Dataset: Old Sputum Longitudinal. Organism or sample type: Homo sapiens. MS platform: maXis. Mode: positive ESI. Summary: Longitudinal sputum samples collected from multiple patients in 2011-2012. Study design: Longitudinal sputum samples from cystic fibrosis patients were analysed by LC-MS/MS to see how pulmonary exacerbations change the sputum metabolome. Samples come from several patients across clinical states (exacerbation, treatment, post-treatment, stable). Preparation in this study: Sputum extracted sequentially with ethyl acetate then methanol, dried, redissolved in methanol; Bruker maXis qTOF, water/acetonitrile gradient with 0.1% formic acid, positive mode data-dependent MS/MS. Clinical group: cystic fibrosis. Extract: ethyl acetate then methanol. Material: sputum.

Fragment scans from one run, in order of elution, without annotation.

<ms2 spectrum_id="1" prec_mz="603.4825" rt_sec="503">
<productMz>543.336 470.318 419.278 358.234 357.226 341.228 339.218 339.157 329.719 321.204 300.291 267.139 261.083 168.059</productMz>
<ab>18 16 21 21 64 26 100 18 16 57 22 16 18 17</ab>
</ms2>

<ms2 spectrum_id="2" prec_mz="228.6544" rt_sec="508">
<productMz>227.149 212.140 211.112 183.081 174.121 159.101 156.064 149.007 130.995 112.984 98.971 97.092 83.871 82.033</productMz>
<ab>14 17 14 14 14 12 15 31 100 17 17 16 14 16</ab>
</ms2>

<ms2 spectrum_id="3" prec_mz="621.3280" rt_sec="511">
<productMz>565.242 510.187 509.181 453.119 397.056 336.174 297.126 279.109 271.197 239.079 224.057 223.046 215.139 213.159</productMz>
<ab>18 35 100 56 15 13 18 54 16 12 11 42 18 11</ab>
</ms2>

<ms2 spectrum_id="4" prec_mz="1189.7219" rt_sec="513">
<productMz>789.595 614.281 573.450 572.392 571.388 570.386 569.844 569.380 568.371 567.365 564.340 546.214 346.087 149.900</productMz>
<ab>3 3 3 6 8 30 3 100 11 31 3 3 3 3</ab>
</ms2>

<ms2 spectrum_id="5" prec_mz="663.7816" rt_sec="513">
<productMz>661.531 661.299 660.449 644.285 643.278 621.299 509.685 413.265 388.378 272.196 185.068 184.066 177.086 54.957</productMz>
<ab>42 24 26 40 66 21 20 21 20 19 25 100 19 22</ab>
</ms2>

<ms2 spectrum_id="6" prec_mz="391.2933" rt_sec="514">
<productMz>339.215 331.210 279.149 209.142 208.142 151.017 150.020 149.017 139.829 139.075 122.095 121.021 104.101 52.972</productMz>
<ab>7 11 11 7 7 7 17 100 7 7 7 14 7 7</ab>
</ms2>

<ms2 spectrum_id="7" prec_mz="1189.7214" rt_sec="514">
<productMz>573.403 572.395 571.447 571.384 570.390 569.462 569.381 568.371 567.370 567.159 565.393 439.781 329.176 280.164</productMz>
<ab>3 3 3 6 38 4 100 9 32 3 3 3 3 3</ab>
</ms2>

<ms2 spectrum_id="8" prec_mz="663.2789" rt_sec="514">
<productMz>661.533 661.520 661.424 660.714 660.266 643.288 640.296 462.681 380.277 319.695 264.259 184.067 179.211 145.115</productMz>
<ab>38 51 44 39 100 96 33 34 37 36 39 99 40 39</ab>
</ms2>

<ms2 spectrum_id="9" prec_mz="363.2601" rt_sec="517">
<productMz>361.276 361.197 360.252 347.172 323.219 274.281 219.213 182.126 171.083 163.141 149.018 124.997 111.077 105.026</productMz>
<ab>31 30 25 24 26 27 24 34 30 30 100 35 30 32</ab>
</ms2>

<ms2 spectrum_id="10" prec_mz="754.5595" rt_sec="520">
<productMz>754.552 697.472 695.466 572.463 571.467 551.507 478.328 413.261 366.308 339.291 337.269 184.068 163.996 146.975</productMz>
<ab>21 10 8 8 9 9 10 11 10 8 31 100 9 15</ab>
</ms2>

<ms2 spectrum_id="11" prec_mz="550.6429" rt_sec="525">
<productMz>489.317 438.772 437.212 433.258 432.295 393.232 339.214 225.070 189.054 185.075 183.056 171.787 166.080 131.066</productMz>
<ab>81 52 91 60 48 48 83 100 49 68 69 52 50 58</ab>
</ms2>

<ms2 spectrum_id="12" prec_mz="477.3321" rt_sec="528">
<productMz>475.351 418.307 365.187 363.182 358.797 357.239 297.094 222.104 219.166 194.115 171.056 153.053 138.979 112.865</productMz>
<ab>60 37 60 39 35 42 38 40 48 37 100 81 37 36</ab>
</ms2>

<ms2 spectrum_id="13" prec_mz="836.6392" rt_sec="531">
<productMz>834.653 834.596 834.509 833.663 693.624 644.300 643.288 366.134 363.282 361.269 355.320 236.237 226.002 184.068</productMz>
<ab>9 10 9 11 10 9 16 9 9 27 9 9 10 100</ab>
</ms2>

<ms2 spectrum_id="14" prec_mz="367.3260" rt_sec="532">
<productMz>352.221 284.288 265.278 259.119 220.089 177.010 158.094 148.115 147.109 146.984 136.925 127.028 111.036 109.092</productMz>
<ab>91 72 59 84 74 64 59 66 57 73 57 100 66 66</ab>
</ms2>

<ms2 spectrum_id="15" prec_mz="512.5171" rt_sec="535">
<productMz>510.842 466.391 413.269 311.028 301.133 298.061 284.263 283.260 281.061 276.163 257.263 256.258 228.224 184.068</productMz>
<ab>37 34 46 29 30 33 45 88 32 34 63 100 47 31</ab>
</ms2>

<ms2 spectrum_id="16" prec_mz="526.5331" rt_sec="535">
<productMz>524.315 523.600 366.252 357.765 340.293 298.306 288.287 285.293 284.260 283.263 270.273 261.125 242.251 121.056</productMz>
<ab>24 41 31 24 26 32 40 25 24 65 100 22 22 28</ab>
</ms2>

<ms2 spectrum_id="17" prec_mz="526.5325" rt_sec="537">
<productMz>523.602 478.329 392.234 391.229 388.801 284.256 283.260 271.284 270.273 255.232 250.248 248.087 216.055 210.173</productMz>
<ab>21 24 17 19 16 20 100 24 58 27 17 17 16 16</ab>
</ms2>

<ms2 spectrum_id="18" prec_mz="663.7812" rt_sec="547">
<productMz>661.484 660.466 660.274 644.296 643.288 621.317 465.338 428.271 413.271 371.318 308.137 277.115 274.090 199.131</productMz>
<ab>52 35 35 35 100 56 38 32 35 45 30 30 33 40</ab>
</ms2>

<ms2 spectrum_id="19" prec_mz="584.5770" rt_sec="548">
<productMz>487.088 425.310 342.189 312.295 311.291 301.294 300.285 286.766 284.265 262.270 212.136 207.061 153.081 144.072</productMz>
<ab>31 23 21 33 56 20 100 21 29 22 22 22 23 21</ab>
</ms2>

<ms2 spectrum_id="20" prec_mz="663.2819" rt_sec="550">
<productMz>660.265 645.295 644.294 622.303 621.308 597.912 520.677 461.749 443.846 279.113 232.921 205.139 175.130 133.080</productMz>
<ab>41 38 83 53 100 39 44 41 38 46 55 39 40 38</ab>
</ms2>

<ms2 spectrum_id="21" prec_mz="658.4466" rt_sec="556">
<productMz>656.461 649.425 598.496 598.405 581.774 450.785 413.282 354.203 352.167 310.161 292.163 292.143 180.094 115.068</productMz>
<ab>51 55 53 78 53 56 58 50 53 100 50 68 70 62</ab>
</ms2>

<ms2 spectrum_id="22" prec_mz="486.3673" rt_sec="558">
<productMz>484.856 397.805 378.193 374.223 325.301 318.788 283.250 282.126 263.109 262.103 158.064 149.056 123.076 89.004</productMz>
<ab>35 34 38 100 34 44 33 34 34 71 43 36 36 41</ab>
</ms2>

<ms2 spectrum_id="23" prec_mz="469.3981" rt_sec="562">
<productMz>436.790 418.198 412.271 368.352 342.366 282.276 266.290 264.268 257.025 252.272 191.034 172.107 111.111 45.965</productMz>
<ab>68 85 81 64 100 73 76 81 68 69 98 85 90 92</ab>
</ms2>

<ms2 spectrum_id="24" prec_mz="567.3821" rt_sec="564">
<productMz>564.593 562.454 329.171 328.154 313.175 309.311 309.272 279.187 277.172 276.897 273.807 160.988 159.118 111.109</productMz>
<ab>35 35 67 36 54 36 39 37 100 34 42 34 42 39</ab>
</ms2>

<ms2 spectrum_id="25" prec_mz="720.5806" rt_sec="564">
<productMz>683.225 630.501 577.522 539.525 539.414 538.508 534.665 413.213 318.294 282.271 185.072 184.068 123.003 104.097</productMz>
<ab>17 6 5 7 5 7 5 5 5 5 15 100 5 5</ab>
</ms2>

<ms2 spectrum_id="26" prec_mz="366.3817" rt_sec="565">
<productMz>350.181 347.305 347.157 312.208 285.293 284.290 281.251 234.810 224.094 200.193 197.120 180.952</productMz>
<ab>14 12 14 14 14 100 16 11 11 15 5 20</ab>
</ms2>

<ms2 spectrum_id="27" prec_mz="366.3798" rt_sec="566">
<productMz>341.373 285.300 284.293 244.158 230.861 202.155 200.197 195.974 175.879 158.141 152.103 100.105 98.973 94.065</productMz>
<ab>12 16 100 10 16 13 20 13 12 15 15 10 7 7</ab>
</ms2>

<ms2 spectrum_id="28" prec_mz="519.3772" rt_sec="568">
<productMz>516.274 483.207 409.280 409.246 407.235 365.404 329.163 328.279 250.145 248.978 237.115 227.203 184.062 174.095</productMz>
<ab>39 26 28 28 100 26 29 37 34 39 26 27 32 33</ab>
</ms2>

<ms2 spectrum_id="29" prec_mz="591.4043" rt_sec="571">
<productMz>533.383 478.346 439.339 387.234 336.323 289.698 287.157 264.268 213.077 195.060 146.940 139.023 104.097 101.096</productMz>
<ab>64 43 41 48 41 44 42 44 100 40 52 40 46 50</ab>
</ms2>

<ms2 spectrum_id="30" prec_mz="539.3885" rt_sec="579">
<productMz>314.179 313.180 312.297 312.171 311.291 300.165 299.161 298.945 284.292 283.264 256.260 249.175 166.088 46.937</productMz>
<ab>22 74 20 7 31 20 100 7 20 10 45 9 7 10</ab>
</ms2>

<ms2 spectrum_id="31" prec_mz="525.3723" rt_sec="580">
<productMz>522.604 316.027 315.171 314.179 313.236 313.177 313.106 311.159 286.150 285.146 284.134 263.192 235.161 105.025</productMz>
<ab>7 6 8 24 6 81 9 8 8 100 9 9 11 5</ab>
</ms2>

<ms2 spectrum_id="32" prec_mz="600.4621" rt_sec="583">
<productMz>562.361 393.279 299.148 264.124 263.123 244.090 226.072 225.071 207.056 201.127 189.049 179.069 161.055 133.087</productMz>
<ab>6 6 6 11 13 7 22 100 10 8 6 7 12 6</ab>
</ms2>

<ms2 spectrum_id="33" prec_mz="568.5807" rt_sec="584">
<productMz>371.203 331.185 330.173 329.174 312.321 311.293 310.313 305.099 295.067 285.298 284.293 283.258 261.176 145.116</productMz>
<ab>18 15 29 100 43 20 15 17 15 27 34 34 17 16</ab>
</ms2>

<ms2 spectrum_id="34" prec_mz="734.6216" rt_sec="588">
<productMz>699.208 592.573 591.572 552.550 502.885 478.330 341.299 313.264 281.244 217.101 185.067 184.068 120.088 110.904</productMz>
<ab>13 6 6 6 5 5 5 7 5 5 7 100 5 5</ab>
</ms2>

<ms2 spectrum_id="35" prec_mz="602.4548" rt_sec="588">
<productMz>600.423 592.181 539.262 490.299 448.393 419.167 355.203 337.195 269.100 225.076 207.053 136.113 120.038 67.018</productMz>
<ab>73 71 51 70 50 55 50 51 54 100 50 51 64 51</ab>
</ms2>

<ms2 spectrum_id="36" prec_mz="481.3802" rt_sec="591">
<productMz>450.798 406.804 389.799 383.286 314.180 313.178 267.253 263.194 209.013 201.110 187.912 135.071 118.118 106.043</productMz>
<ab>23 21 28 23 23 25 22 100 24 24 24 24 30 25</ab>
</ms2>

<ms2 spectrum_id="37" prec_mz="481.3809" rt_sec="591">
<productMz>439.528 385.717 322.809 313.178 312.659 312.167 285.277 266.090 264.196 263.194 244.986 224.966 203.774 168.874</productMz>
<ab>22 23 21 53 21 27 24 30 40 100 26 20 20 20</ab>
</ms2>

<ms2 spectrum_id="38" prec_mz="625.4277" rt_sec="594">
<productMz>386.200 385.200 355.073 336.219 335.215 314.175 313.181 181.044 178.116 151.140 136.030 107.078 105.019 102.061</productMz>
<ab>15 51 9 38 100 14 19 17 10 10 10 9 10 11</ab>
</ms2>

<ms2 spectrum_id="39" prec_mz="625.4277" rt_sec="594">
<productMz>387.201 386.205 385.195 340.356 336.219 335.216 257.074 235.053 209.073 207.073 165.048 155.136 138.047 135.106</productMz>
<ab>9 12 39 10 37 100 10 13 8 11 8 8 9 8</ab>
</ms2>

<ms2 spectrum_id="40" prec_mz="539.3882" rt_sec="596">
<productMz>315.168 314.179 313.176 312.167 301.154 300.164 299.160 298.152 284.294 283.259 264.264 263.196 256.260 249.177</productMz>
<ab>6 21 89 8 7 28 100 5 5 5 5 8 9 7</ab>
</ms2>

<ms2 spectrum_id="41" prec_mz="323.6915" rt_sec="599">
<productMz>286.811 265.966 247.008 226.119 221.082 206.956 206.930 196.932 192.933 178.964 172.926 168.081 151.069 93.878</productMz>
<ab>54 64 60 53 64 60 57 100 67 62 60 60 67 67</ab>
</ms2>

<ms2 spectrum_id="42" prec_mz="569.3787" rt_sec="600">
<productMz>567.268 438.835 412.336 312.323 311.290 310.317 286.305 286.278 285.293 284.291 283.261 263.826 212.070 144.086</productMz>
<ab>11 12 10 44 74 17 11 11 24 100 55 13 13 10</ab>
</ms2>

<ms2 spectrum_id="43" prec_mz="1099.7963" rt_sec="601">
<productMz>573.371 572.362 571.367 570.364 569.595 569.363 568.561 550.889 546.313 546.141 531.226 521.817 450.701 330.162</productMz>
<ab>4 4 20 34 2 100 7 2 2 2 3 3 2 3</ab>
</ms2>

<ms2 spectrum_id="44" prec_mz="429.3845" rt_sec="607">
<productMz>388.378 311.309 273.258 193.141 179.107 177.083 176.077 173.093 166.095 165.105 165.083 163.101 133.080 119.076</productMz>
<ab>34 30 30 39 34 30 33 28 39 32 100 28 32 27</ab>
</ms2>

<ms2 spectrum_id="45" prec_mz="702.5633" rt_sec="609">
<productMz>554.396 553.387 462.283 364.270 345.206 341.292 340.294 339.284 313.177 184.070 176.128 175.117 173.073 114.982</productMz>
<ab>30 59 21 18 19 16 20 48 22 58 18 38 100 16</ab>
</ms2>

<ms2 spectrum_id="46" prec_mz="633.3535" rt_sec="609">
<productMz>558.281 533.410 419.133 368.123 367.122 365.126 359.219 347.119 293.827 269.292 268.299 264.263 174.107 167.179</productMz>
<ab>22 23 21 30 26 36 21 100 21 23 36 23 22 25</ab>
</ms2>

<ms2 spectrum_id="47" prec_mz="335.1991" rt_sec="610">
<productMz>333.323 300.146 284.155 268.951 252.946 246.986 224.002 208.949 198.934 196.936 178.926 148.967 146.957 130.957</productMz>
<ab>58 37 37 32 45 32 35 32 49 100 35 75 32 47</ab>
</ms2>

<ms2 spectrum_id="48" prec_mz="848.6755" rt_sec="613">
<productMz>848.667 846.522 787.563 553.367 465.245 317.196 237.149 185.070 184.069 177.943 162.847 154.997 133.076 104.099</productMz>
<ab>28 28 18 16 16 22 19 17 100 17 20 19 16 16</ab>
</ms2>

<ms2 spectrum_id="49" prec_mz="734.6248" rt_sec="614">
<productMz>476.291 465.202 392.297 353.148 339.292 308.148 247.186 208.122 207.153 202.130 198.122 185.079 184.067 182.156</productMz>
<ab>15 13 15 13 17 14 14 14 17 12 15 11 100 13</ab>
</ms2>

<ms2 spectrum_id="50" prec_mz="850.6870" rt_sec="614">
<productMz>848.657 848.048 789.585 553.385 387.692 357.069 345.218 330.127 325.161 323.301 244.114 185.070 184.067 86.977</productMz>
<ab>14 14 12 11 16 12 20 19 16 12 16 16 100 12</ab>
</ms2>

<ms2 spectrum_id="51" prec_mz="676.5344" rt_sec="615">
<productMz>543.317 519.515 185.079 184.065 150.119 148.107 147.109 147.082 146.138 146.111 144.168 143.078 128.072 115.142</productMz>
<ab>17 16 22 36 23 19 18 36 24 100 19 18 21 22</ab>
</ms2>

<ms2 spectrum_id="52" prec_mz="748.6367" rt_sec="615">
<productMz>746.858 612.508 362.276 313.215 219.160 218.105 217.157 217.098 216.154 216.128 214.269 185.067 184.070 150.837</productMz>
<ab>21 21 20 19 20 20 25 100 21 19 23 23 85 20</ab>
</ms2>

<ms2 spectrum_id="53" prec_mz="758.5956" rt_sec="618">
<productMz>719.487 698.515 620.607 617.574 499.834 340.297 339.287 335.323 230.284 224.178 221.135 184.067 116.105 85.012</productMz>
<ab>6 6 7 6 6 6 11 6 7 7 6 100 6 6</ab>
</ms2>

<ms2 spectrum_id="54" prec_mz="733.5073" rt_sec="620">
<productMz>731.523 730.524 673.469 393.301 353.158 340.291 339.285 279.082 213.152 204.166 201.121 184.068 121.115 82.866</productMz>
<ab>27 16 16 19 15 15 13 16 11 20 12 100 12 11</ab>
</ms2>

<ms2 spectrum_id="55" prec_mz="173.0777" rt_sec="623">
<productMz>171.093 160.094 159.084 158.090 157.080 155.054 147.085 145.069 132.061 130.050 128.056 115.049 103.047 100.904</productMz>
<ab>22 73 100 31 50 53 18 49 20 21 17 18 20 26</ab>
</ms2>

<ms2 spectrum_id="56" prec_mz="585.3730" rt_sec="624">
<productMz>585.367 582.580 478.311 477.294 312.294 300.280 299.791 263.083 149.046 145.005 134.081 126.060 121.093 117.156</productMz>
<ab>30 100 32 43 34 31 34 30 36 34 43 40 36 32</ab>
</ms2>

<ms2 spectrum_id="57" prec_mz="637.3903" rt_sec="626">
<productMz>571.379 570.386 569.383 472.295 401.167 351.192 283.256 279.109 263.186 262.109 253.074 227.082 225.070 90.088</productMz>
<ab>18 31 100 10 15 23 12 12 9 10 9 9 18 10</ab>
</ms2>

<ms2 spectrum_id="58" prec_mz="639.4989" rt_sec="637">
<productMz>341.304 264.119 243.086 226.077 225.072 207.063 197.078 195.067 193.135 192.130 179.065 161.053 146.974 72.971</productMz>
<ab>11 10 16 17 100 11 16 7 7 9 11 9 7 7</ab>
</ms2>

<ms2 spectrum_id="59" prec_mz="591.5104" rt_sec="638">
<productMz>589.438 589.378 571.427 545.425 478.956 313.270 295.197 290.213 283.265 282.276 229.735 228.097 217.191 111.076</productMz>
<ab>68 83 50 43 42 61 56 47 100 47 42 42 42 44</ab>
</ms2>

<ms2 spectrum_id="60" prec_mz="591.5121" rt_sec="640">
<productMz>589.392 449.434 429.377 319.933 308.189 293.312 283.260 283.106 264.265 252.064 240.083 237.173 191.116 137.127</productMz>
<ab>88 68 70 59 62 57 65 63 100 56 58 56 56 65</ab>
</ms2>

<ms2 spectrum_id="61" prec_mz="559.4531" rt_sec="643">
<productMz>539.511 345.207 337.155 302.290 282.272 273.191 264.259 188.075 177.014 123.005 121.095 106.991 104.992 78.873</productMz>
<ab>15 23 13 13 36 14 44 15 22 29 13 13 100 13</ab>
</ms2>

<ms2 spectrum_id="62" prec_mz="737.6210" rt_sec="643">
<productMz>737.611 698.452 600.500 599.497 345.188 321.148 320.148 275.122 274.146 253.062 219.132 186.067 184.066 85.904</productMz>
<ab>43 24 31 23 22 30 22 20 25 29 20 23 100 20</ab>
</ms2>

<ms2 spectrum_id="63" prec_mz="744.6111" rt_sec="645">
<productMz>682.502 677.511 619.851 460.740 361.270 287.323 187.111 186.073 185.070 184.067 155.185 146.974 133.108 74.080</productMz>
<ab>7 7 5 6 8 6 6 11 15 100 6 5 6 6</ab>
</ms2>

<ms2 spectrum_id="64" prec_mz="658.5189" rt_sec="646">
<productMz>366.274 355.207 349.266 339.193 298.209 265.123 264.129 247.239 243.081 226.072 225.071 221.132 207.060 179.065</productMz>
<ab>15 14 13 13 15 15 16 16 22 33 100 15 39 14</ab>
</ms2>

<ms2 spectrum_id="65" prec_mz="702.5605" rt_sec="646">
<productMz>699.699 643.547 563.535 561.549 561.508 340.291 339.287 313.267 312.254 311.250 212.995 184.067 180.003 155.007</productMz>
<ab>27 26 30 26 42 58 90 25 41 36 25 100 25 27</ab>
</ms2>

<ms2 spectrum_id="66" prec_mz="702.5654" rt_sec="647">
<productMz>564.538 512.970 462.297 366.229 365.263 364.253 340.295 339.285 335.247 312.265 222.139 193.127 184.068 156.980</productMz>
<ab>19 20 22 20 20 45 65 90 32 19 20 23 100 21</ab>
</ms2>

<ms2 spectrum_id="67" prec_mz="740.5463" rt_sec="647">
<productMz>740.544 600.510 599.501 394.732 308.147 265.950 251.140 233.071 225.180 215.144 207.053 184.067 171.109 154.060</productMz>
<ab>32 56 100 30 42 25 30 26 26 27 23 45 25 25</ab>
</ms2>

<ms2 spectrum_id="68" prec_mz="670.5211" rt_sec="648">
<productMz>667.462 489.287 462.280 446.243 366.150 296.141 291.208 276.113 253.062 205.094 199.148 179.102 133.081 129.087</productMz>
<ab>50 46 51 46 53 57 46 48 100 47 48 50 93 48</ab>
</ms2>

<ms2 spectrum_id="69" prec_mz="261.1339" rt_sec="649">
<productMz>261.135 259.129 249.139 248.137 247.124 246.139 245.123 244.895 228.182 219.101 202.116 200.898 153.083 147.073</productMz>
<ab>100 55 40 93 49 36 60 50 33 42 38 34 59 45</ab>
</ms2>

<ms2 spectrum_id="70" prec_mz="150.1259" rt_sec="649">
<productMz>148.108 137.104 135.096 134.164 134.087 131.062 121.117 121.078 120.074 117.051 111.088 107.063 106.059 71.006</productMz>
<ab>29 37 79 39 26 34 37 30 100 30 32 41 29 38</ab>
</ms2>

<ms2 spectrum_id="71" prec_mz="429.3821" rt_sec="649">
<productMz>410.239 386.339 311.290 261.176 243.068 222.116 187.100 184.975 177.082 165.084 164.071 147.075 143.066 74.935</productMz>
<ab>33 35 58 31 32 34 34 33 30 100 38 31 33 28</ab>
</ms2>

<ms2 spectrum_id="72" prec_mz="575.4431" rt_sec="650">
<productMz>573.420 521.872 464.302 463.300 462.438 440.541 421.240 405.245 313.334 237.176 215.129 182.044 139.108 133.083</productMz>
<ab>26 21 52 100 20 24 19 20 20 20 19 32 20 19</ab>
</ms2>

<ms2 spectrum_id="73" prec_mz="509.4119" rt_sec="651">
<productMz>443.134 411.351 408.789 318.799 313.177 299.701 254.242 250.248 233.152 205.156 180.136 162.200 142.933 133.083</productMz>
<ab>65 73 60 63 82 61 88 62 63 58 63 64 100 69</ab>
</ms2>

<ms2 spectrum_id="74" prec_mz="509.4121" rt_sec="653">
<productMz>416.804 408.780 397.793 381.793 313.091 292.220 281.331 264.194 263.194 250.247 228.226 155.046 124.109 119.080</productMz>
<ab>40 71 36 37 35 42 38 37 53 100 35 40 34 37</ab>
</ms2>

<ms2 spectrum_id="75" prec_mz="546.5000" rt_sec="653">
<productMz>499.349 487.418 481.266 437.040 427.662 394.194 393.203 311.151 307.138 271.009 270.236 241.096 199.137 181.077</productMz>
<ab>44 39 42 44 86 45 40 59 42 46 100 49 42 43</ab>
</ms2>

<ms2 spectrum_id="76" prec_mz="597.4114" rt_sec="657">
<productMz>415.040 377.107 375.124 355.065 353.021 345.226 339.351 331.155 329.203 312.318 311.288 245.157 166.080 145.121</productMz>
<ab>31 38 33 67 39 35 37 34 36 59 100 37 33 39</ab>
</ms2>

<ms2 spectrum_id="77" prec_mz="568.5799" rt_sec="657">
<productMz>534.515 528.804 499.738 330.337 325.248 311.292 285.294 283.262 258.278 228.206 181.045 172.087 153.050 109.059</productMz>
<ab>44 44 51 54 45 81 68 100 47 59 51 42 62 92</ab>
</ms2>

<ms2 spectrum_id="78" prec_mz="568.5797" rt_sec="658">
<productMz>566.433 391.340 340.352 338.344 314.279 312.328 311.294 285.309 284.289 251.162 181.045 181.019 165.150 146.088</productMz>
<ab>21 22 21 25 23 32 40 21 100 21 49 27 22 25</ab>
</ms2>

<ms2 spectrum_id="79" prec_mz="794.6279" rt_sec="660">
<productMz>792.599 792.493 791.633 738.559 737.546 736.528 735.531 606.555 504.127 445.168 186.071 185.071 184.068 129.848</productMz>
<ab>17 12 16 12 17 15 37 13 12 13 15 27 100 11</ab>
</ms2>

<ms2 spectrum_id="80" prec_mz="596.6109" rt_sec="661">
<productMz>594.578 583.565 431.261 403.228 356.062 355.224 340.355 312.320 311.291 264.263 237.185 167.138 133.081 117.085</productMz>
<ab>43 32 35 30 34 36 30 100 56 64 29 34 35 36</ab>
</ms2>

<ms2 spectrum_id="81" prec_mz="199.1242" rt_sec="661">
<productMz>197.111 195.059 186.130 185.109 184.093 183.085 182.075 171.089 169.066 168.073 158.091 155.076 146.099 129.065</productMz>
<ab>28 32 33 99 47 100 37 28 47 25 56 36 33 23</ab>
</ms2>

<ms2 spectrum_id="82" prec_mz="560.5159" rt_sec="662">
<productMz>557.369 543.497 525.782 476.511 452.069 435.302 433.205 354.176 345.184 334.191 286.156 193.078 145.096 104.994</productMz>
<ab>52 69 58 60 51 56 69 66 61 60 64 48 51 100</ab>
</ms2>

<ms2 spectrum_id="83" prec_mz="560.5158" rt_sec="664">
<productMz>558.464 557.416 557.327 544.495 501.142 433.014 357.136 264.135 151.137 146.099 133.085 122.064 117.080 104.992</productMz>
<ab>45 38 40 35 55 59 38 55 53 58 100 81 40 59</ab>
</ms2>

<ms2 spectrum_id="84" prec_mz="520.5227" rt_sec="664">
<productMz>425.455 283.276 282.313 282.274 265.269 265.135 264.264 263.247 256.260 253.240 252.261 223.109 122.093 60.036</productMz>
<ab>22 19 17 49 29 20 100 16 18 24 22 21 30 16</ab>
</ms2>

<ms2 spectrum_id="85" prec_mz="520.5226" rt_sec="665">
<productMz>518.393 457.389 444.311 415.197 332.139 315.083 283.277 265.264 264.266 252.269 168.054 135.119 122.089 111.119</productMz>
<ab>9 10 12 10 10 9 20 19 100 9 11 14 12 12</ab>
</ms2>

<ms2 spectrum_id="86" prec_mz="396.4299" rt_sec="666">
<productMz>394.220 358.344 341.356 340.366 328.116 272.991 240.228 219.870 213.035 196.027 184.069 130.152 123.106 118.982</productMz>
<ab>73 36 32 100 38 45 41 68 49 36 35 46 51 29</ab>
</ms2>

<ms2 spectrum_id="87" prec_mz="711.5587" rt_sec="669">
<productMz>673.357 669.233 667.238 652.466 641.927 561.534 560.499 528.476 361.265 265.953 179.094 158.081 146.977 121.031</productMz>
<ab>33 36 43 100 30 28 32 33 59 28 29 28 30 28</ab>
</ms2>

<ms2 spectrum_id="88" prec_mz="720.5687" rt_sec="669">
<productMz>716.416 661.204 642.905 608.412 440.348 384.240 292.216 288.179 185.061 184.067 170.190 145.996 135.126 63.931</productMz>
<ab>20 14 14 14 14 16 17 18 17 100 15 16 15 16</ab>
</ms2>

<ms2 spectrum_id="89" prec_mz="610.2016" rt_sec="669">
<productMz>574.527 473.468 417.024 415.031 400.978 373.068 357.066 356.069 355.066 299.060 239.092 177.108 153.039 117.048</productMz>
<ab>21 19 18 40 25 28 51 19 100 45 56 18 18 20</ab>
</ms2>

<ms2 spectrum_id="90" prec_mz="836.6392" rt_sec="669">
<productMz>777.546 776.599 430.082 415.037 364.290 356.066 355.068 315.232 301.717 291.951 285.165 236.163 184.067 115.949</productMz>
<ab>82 56 77 54 56 54 67 54 58 54 61 57 100 55</ab>
</ms2>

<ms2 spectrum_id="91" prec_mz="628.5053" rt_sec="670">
<productMz>561.502 560.499 560.451 460.267 387.731 303.111 299.058 252.159 231.151 228.157 223.071 149.073 133.081 117.085</productMz>
<ab>46 100 17 17 16 17 19 29 18 20 16 16 32 17</ab>
</ms2>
